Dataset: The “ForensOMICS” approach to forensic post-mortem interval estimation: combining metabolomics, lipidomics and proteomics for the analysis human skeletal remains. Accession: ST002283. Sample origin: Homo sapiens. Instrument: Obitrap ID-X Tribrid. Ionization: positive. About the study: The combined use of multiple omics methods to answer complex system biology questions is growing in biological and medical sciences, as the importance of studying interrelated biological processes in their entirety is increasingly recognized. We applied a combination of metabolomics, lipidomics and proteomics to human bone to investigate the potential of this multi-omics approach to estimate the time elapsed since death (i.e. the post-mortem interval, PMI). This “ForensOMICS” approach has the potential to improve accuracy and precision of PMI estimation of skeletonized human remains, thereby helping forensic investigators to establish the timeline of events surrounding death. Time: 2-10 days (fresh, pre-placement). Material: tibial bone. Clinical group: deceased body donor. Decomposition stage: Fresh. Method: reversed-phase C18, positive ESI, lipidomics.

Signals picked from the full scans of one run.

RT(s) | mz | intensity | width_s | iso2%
825 | 967.800 | 2.5e6 | 2 | -
825 | 928.834 | 2.2e6 | 6 | -
825 | 992.851 | 2.0e6 | 2 | -
825 | 768.637 | 1.8e6 | 2 | -
825 | 958.808 | 1.7e6 | 6 | -
825 | 961.827 | 1.7e6 | 6 | -
825 | 824.765 | 1.5e6 | 3 | -
825 | 767.661 | 1.5e6 | 3 | -
825 | 814.690 | 1.4e6 | 7 | -
825 | 973.791 | 1.4e6 | 2 | -
825 | 976.818 | 1.3e6 | 2 | -
825 | 754.658 | 1.3e6 | 2 | -
825 | 791.662 | 1.3e6 | 2 | -
825 | 806.652 | 1.3e6 | 5 | -
825 | 837.739 | 1.3e6 | 2 | -
825 | 862.789 | 1.3e6 | 3 | -
825 | 956.793 | 1.3e6 | 2 | -
825 | 980.815 | 1.1e6 | 2 | -
825 | 894.808 | 1.1e6 | 8 | -
825 | 834.759 | 1.1e6 | 3 | -
825 | 639.577 | 9.9e5 | 5 | -
825 | 636.558 | 9.8e5 | 3 | -
825 | 975.806 | 9.4e5 | 3 | -
825 | 885.722 | 9.3e5 | 6 | -
825 | 884.780 | 9.1e5 | 5 | -
825 | 756.636 | 9.1e5 | 2 | -
825 | 749.040 | 8.8e5 | 7 | -
825 | 580.432 | 8.6e5 | 3 | -
825 | 942.795 | 8.6e5 | 5 | -
825 | 739.631 | 8.6e5 | 2 | -
825 | 945.654 | 8.4e5 | 3 | -
825 | 408.334 | 8.2e5 | 6 | -
825 | 866.101 | 8.1e5 | 4 | -
825 | 857.758 | 7.9e5 | 2 | -
825 | 916.723 | 7.6e5 | 2 | -
825 | 833.708 | 7.6e5 | 5 | -
825 | 802.657 | 7.0e5 | 5 | -
825 | 660.518 | 6.7e5 | 3 | -
825 | 740.641 | 6.6e5 | 5 | -
825 | 826.712 | 6.3e5 | 2 | -
825 | 568.403 | 5.9e5 | 4 | -
825 | 642.481 | 5.7e5 | 4 | -
825 | 965.720 | 5.7e5 | 2 | -
825 | 673.496 | 5.6e5 | 7 | -
825 | 922.670 | 5.6e5 | 6 | -
825 | 861.778 | 5.5e5 | 3 | -
825 | 765.682 | 5.5e5 | 3 | -
825 | 407.339 | 5.3e5 | 6 | -
826 | 990.796 | 6.9e5 | 4 | -
826 | 944.829 | 5.6e5 | 9 | -
828 | 578.081 | 1.0e6 | 3 | -
828 | 622.107 | 6.3e5 | 8 | -
828 | 978.834 | 6.1e5 | 6 | -
828 | 424.365 | 3.7e6 | 3 | -
828 | 377.328 | 2.4e6 | 3 | -
828 | 394.355 | 2.3e6 | 6 | -
828 | 663.456 | 1.9e6 | 7 | -
828 | 452.396 | 1.6e6 | 3 | -
828 | 716.518 | 1.1e6 | 3 | -
828 | 380.339 | 1.1e6 | 6 | -
828 | 612.557 | 8.9e5 | 3 | -
828 | 883.703 | 8.7e5 | 6 | -
828 | 491.376 | 7.6e5 | 3 | -
828 | 388.256 | 7.3e5 | 4 | -
828 | 943.724 | 6.8e5 | 5 | -
829 | 936.748 | 3.8e6 | 3 | -
829 | 962.766 | 3.8e6 | 2 | -
829 | 1080.799 | 3.7e6 | 2 | -
829 | 766.656 | 3.5e6 | 3 | -
829 | 794.724 | 3.4e6 | 3 | 23
829 | 960.824 | 3.4e6 | 6 | -
829 | 871.743 | 3.4e6 | 3 | -
829 | 1168.852 | 3.3e6 | 2 | -
829 | 732.549 | 3.3e6 | 2 | -
829 | 860.668 | 3.3e6 | 2 | -
829 | 1008.742 | 3.3e6 | 3 | -
829 | 834.617 | 3.2e6 | 2 | -
829 | 879.614 | 3.2e6 | 2 | -
829 | 540.448 | 3.1e6 | 3 | -
829 | 844.741 | 3.1e6 | 3 | -
829 | 813.687 | 3.1e6 | 3 | -
829 | 821.571 | 3.1e6 | 2 | -
829 | 919.743 | 3.1e6 | 3 | -
829 | 496.423 | 3.0e6 | 3 | -
829 | 790.657 | 2.9e6 | 2 | -
829 | 901.626 | 2.9e6 | 2 | -
829 | 628.501 | 2.8e6 | 3 | -
829 | 764.642 | 2.8e6 | 3 | -
829 | 836.734 | 2.8e6 | 2 | -
829 | 792.710 | 2.8e6 | 3 | -
829 | 799.559 | 2.8e6 | 2 | -
829 | 780.636 | 2.7e6 | 3 | -
829 | 992.851 | 2.6e6 | 2 | -
829 | 1008.844 | 2.6e6 | 3 | -
829 | 777.546 | 2.6e6 | 3 | -
829 | 964.717 | 2.6e6 | 2 | -
829 | 818.688 | 2.6e6 | 2 | -
829 | 912.765 | 2.5e6 | 2 | -
829 | 1052.768 | 2.5e6 | 2 | -
829 | 1096.794 | 2.5e6 | 3 | -
